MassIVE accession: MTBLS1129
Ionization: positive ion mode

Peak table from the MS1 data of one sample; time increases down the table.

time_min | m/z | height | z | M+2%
3.02 | 280.100 | 7.6e3 | - | -
3.02 | 100.112 | 6.3e3 | - | -
3.02 | 368.848 | 6.0e3 | - | -
3.02 | 77.039 | 4.1e3 | - | -
3.02 | 250.939 | 2.9e3 | - | -
3.02 | 275.987 | 2.6e3 | - | -
3.02 | 239.966 | 1.2e4 | 1 | -
3.02 | 257.975 | 9.4e3 | - | -
3.02 | 237.210 | 4.0e3 | - | -
3.02 | 863.448 | 2.5e3 | 2 | -
3.03 | 783.853 | 2.5e3 | 2 | -
3.03 | 608.385 | 4.6e3 | - | -
3.03 | 236.070 | 2.9e3 | - | -
3.04 | 241.999 | 2.8e3 | - | -
3.05 | 271.916 | 3.4e3 | - | -
3.05 | 236.073 | 3.1e3 | - | -
3.07 | 145.002 | 3.1e3 | - | -
3.07 | 551.894 | 2.9e3 | - | -
3.07 | 551.496 | 2.7e3 | - | -
3.08 | 551.695 | 3.6e3 | - | -
3.08 | 374.305 | 2.8e3 | - | -
3.08 | 689.365 | 2.6e3 | - | -
3.08 | 219.899 | 2.5e3 | - | -
3.09 | 556.988 | 7.0e3 | 3 | -
3.09 | 652.410 | 2.9e3 | 1 | -
3.10 | 326.069 | 3.0e3 | - | -
3.10 | 218.977 | 3.0e3 | - | -
3.10 | 245.917 | 2.9e3 | - | -
3.11 | 271.916 | 3.4e3 | - | -
3.11 | 56.966 | 2.6e3 | - | -
3.12 | 239.969 | 1.2e4 | - | -
3.12 | 242.002 | 2.7e3 | - | -
3.13 | 470.761 | 3.0e3 | 2 | -
3.13 | 236.070 | 2.7e3 | - | -
3.13 | 936.134 | 3.3e3 | - | -
3.13 | 236.999 | 3.2e3 | - | -
3.14 | 936.271 | 3.5e3 | - | -
3.14 | 935.992 | 3.4e3 | - | -
3.14 | 273.166 | 1.9e4 | 1 | -
3.14 | 219.896 | 2.5e3 | - | -
3.15 | 229.142 | 1.2e4 | - | -
3.15 | 220.026 | 2.6e3 | - | -
3.15 | 217.107 | 6.9e3 | - | -
3.15 | 240.965 | 2.5e3 | - | -
3.16 | 302.924 | 2.5e3 | - | -
3.16 | 173.080 | 3.3e3 | - | -
3.17 | 358.714 | 3.2e3 | - | -
3.17 | 460.252 | 2.8e3 | - | -
3.17 | 204.107 | 2.5e3 | - | -
3.18 | 241.105 | 5.9e3 | - | -
3.18 | 236.999 | 3.6e3 | - | -
3.19 | 282.907 | 4.6e3 | - | -
3.19 | 256.954 | 3.8e3 | - | -
3.20 | 219.896 | 2.8e3 | - | -
3.20 | 245.917 | 3.2e3 | - | -
3.20 | 220.023 | 3.0e3 | - | -
3.20 | 241.999 | 2.8e3 | - | -
3.21 | 188.068 | 3.2e3 | - | -
3.21 | 710.611 | 2.9e3 | - | -
3.21 | 799.314 | 3.7e3 | - | -
3.21 | 913.211 | 2.9e3 | - | -
3.22 | 430.243 | 2.0e4 | 1 | -
3.22 | 272.936 | 1.1e4 | - | -
3.22 | 271.117 | 6.3e3 | - | -
3.22 | 799.185 | 3.4e3 | - | -
3.22 | 218.974 | 3.1e3 | - | -
3.22 | 710.503 | 2.7e3 | - | -
3.23 | 249.918 | 2.8e3 | - | -
3.24 | 219.899 | 2.9e3 | - | -
3.25 | 232.172 | 2.7e3 | - | -
3.26 | 450.040 | 5.2e3 | - | -
3.26 | 957.289 | 4.3e3 | - | -
3.26 | 956.996 | 4.2e3 | - | -
3.26 | 957.428 | 3.1e3 | - | -
3.26 | 232.169 | 2.7e3 | - | -
3.26 | 339.050 | 9.9e3 | 1 | -
3.26 | 957.136 | 4.2e3 | - | -
3.26 | 957.278 | 3.9e3 | - | -
3.27 | 259.203 | 1.2e4 | 1 | -
3.27 | 703.576 | 2.9e3 | - | -
3.27 | 195.961 | 2.6e3 | - | -
3.27 | 406.049 | 6.3e3 | 1 | -
3.28 | 231.910 | 6.3e3 | - | -
3.28 | 750.350 | 2.5e3 | 3 | -
3.28 | 737.703 | 1.4e4 | 3 | -
3.28 | 203.063 | 9.3e3 | - | -
3.28 | 554.284 | 8.3e3 | - | -
3.28 | 563.273 | 3.1e3 | 2 | -
3.28 | 256.168 | 2.7e3 | - | -
3.29 | 239.966 | 1.2e4 | - | -
3.29 | 272.936 | 1.1e4 | - | -
3.30 | 245.917 | 2.7e3 | - | -
3.30 | 563.019 | 2.7e3 | 2 | -
3.31 | 299.111 | 1.6e4 | 1 | -
3.31 | 315.078 | 3.4e3 | - | -
3.31 | 272.933 | 1.1e4 | - | -
3.31 | 236.999 | 3.7e3 | - | -
3.32 | 830.843 | 1.1e4 | - | -
3.32 | 659.752 | 7.4e3 | - | -
3.32 | 285.131 | 4.9e3 | - | -
